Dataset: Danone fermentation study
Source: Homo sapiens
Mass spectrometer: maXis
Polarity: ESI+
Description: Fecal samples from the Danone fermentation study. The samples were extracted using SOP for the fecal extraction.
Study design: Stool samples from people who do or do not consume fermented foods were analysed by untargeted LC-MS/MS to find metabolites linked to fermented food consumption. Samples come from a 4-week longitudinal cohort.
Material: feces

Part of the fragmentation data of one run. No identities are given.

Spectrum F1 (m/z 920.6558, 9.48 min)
99.0821 / 299
117.0899 / 999
175.1322 / 282
215.1462 / 259
233.1759 / 313
244.1631 / 238
247.9330 / 254
302.2079 / 236
563.3677 / 214
565.9652 / 185
621.4222 / 204
677.9745 / 465
679.4692 / 206
737.4964 / 183
789.9825 / 269
916.6182 / 507
917.1229 / 642
917.6232 / 313

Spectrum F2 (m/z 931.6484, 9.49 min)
87.0449 / 18
117.0915 / 30
175.1336 / 29
233.1781 / 19
447.2937 / 19
448.3017 / 24
505.3361 / 18
563.3755 / 32
621.4203 / 19
679.4568 / 21
737.5037 / 20
738.5021 / 27
927.6902 / 23
928.1552 / 40
928.6411 / 33
929.1702 / 234
929.6671 / 169
931.6473 / 999

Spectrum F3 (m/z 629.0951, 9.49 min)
87.0410 / 37
115.0751 / 53
117.0899 / 101
186.1225 / 67
228.8142 / 42
233.1797 / 115
244.1620 / 49
302.2075 / 36
331.2167 / 40
369.2528 / 40
380.2433 / 35
447.2896 / 79
505.3298 / 41
545.3739 / 45
621.4174 / 42
625.5065 / 50
627.5238 / 37
629.0967 / 999

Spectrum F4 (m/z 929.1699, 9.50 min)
99.0808 / 166
117.0892 / 223
175.1302 / 110
186.1264 / 160
387.2389 / 101
389.2449 / 98
447.2950 / 84
505.3383 / 152
563.3719 / 195
621.4218 / 185
679.4635 / 221
737.5073 / 164
795.5590 / 127
853.6027 / 96
901.6122 / 90
925.6469 / 89
926.6956 / 114
929.1697 / 999

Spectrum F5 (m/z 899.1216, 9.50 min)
87.0422 / 509
108.0847 / 88
117.0900 / 266
203.1298 / 146
341.1864 / 93
737.5023 / 83
841.9042 / 63
850.0784 / 67
878.5970 / 367
879.0906 / 250
879.5981 / 133
880.1133 / 63
895.1124 / 93
895.5989 / 82
896.6474 / 161
897.1490 / 103
897.2805 / 68
899.1255 / 999

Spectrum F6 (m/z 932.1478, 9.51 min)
115.0767 / 15
117.0901 / 25
175.1328 / 16
233.1749 / 17
331.2192 / 12
447.3043 / 14
505.3296 / 18
563.3757 / 20
621.4149 / 30
737.5123 / 18
795.5389 / 18
911.6163 / 13
928.6595 / 21
929.1700 / 155
929.6697 / 167
930.1708 / 94
930.6458 / 99
932.1500 / 999

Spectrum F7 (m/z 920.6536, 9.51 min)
99.0781 / 281
117.0901 / 999
157.1216 / 271
175.1329 / 651
233.1736 / 503
244.1637 / 444
273.1874 / 453
302.2116 / 298
389.2671 / 283
447.2846 / 257
621.4236 / 331
679.4591 / 253
737.4959 / 306
789.9949 / 315
795.5439 / 333
916.6208 / 409
917.1238 / 917
917.6298 / 423

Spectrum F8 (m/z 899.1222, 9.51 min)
81.0304 / 119
87.0430 / 564
117.0903 / 156
145.0856 / 97
175.1286 / 80
200.1259 / 80
203.1300 / 83
343.2169 / 83
417.2443 / 114
561.3660 / 76
856.0793 / 94
878.5851 / 304
879.1003 / 338
879.5943 / 203
895.1069 / 98
896.6450 / 173
897.1353 / 205
899.1186 / 999

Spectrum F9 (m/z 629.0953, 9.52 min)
81.0306 / 40
117.0904 / 61
175.1310 / 53
186.1250 / 34
215.1429 / 38
233.1762 / 27
244.1717 / 42
247.8309 / 54
248.1619 / 24
267.1784 / 40
273.1932 / 31
305.8714 / 33
409.2664 / 35
505.3374 / 41
563.3770 / 27
621.4119 / 29
627.4440 / 29
629.0957 / 999

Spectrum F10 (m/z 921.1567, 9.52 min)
99.0783 / 385
101.0948 / 246
117.0898 / 999
157.1227 / 245
175.1309 / 521
186.1226 / 355
215.1453 / 400
233.1745 / 309
244.1651 / 251
273.1872 / 428
302.2070 / 480
389.2554 / 252
563.3743 / 257
621.4216 / 419
679.4605 / 484
737.5034 / 364
917.1171 / 407
917.6271 / 342

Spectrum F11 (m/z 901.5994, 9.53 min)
81.0289 / 27
87.0426 / 186
117.0936 / 20
203.1261 / 24
258.1636 / 19
849.5932 / 21
850.0721 / 22
878.6061 / 99
879.0950 / 88
879.6041 / 39
880.0955 / 20
897.6382 / 32
898.6527 / 19
899.1216 / 272
899.2153 / 19
899.6230 / 268
899.9615 / 24
901.6014 / 999

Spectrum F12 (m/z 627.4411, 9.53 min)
81.0306 / 651
99.0793 / 447
117.0906 / 813
175.1338 / 689
186.1226 / 718
215.1439 / 419
233.1743 / 506
244.1663 / 461
247.8312 / 605
267.1821 / 725
273.1901 / 482
286.8525 / 380
306.2055 / 468
331.2130 / 405
487.3197 / 454
505.3355 / 566
621.4210 / 443
625.4977 / 999
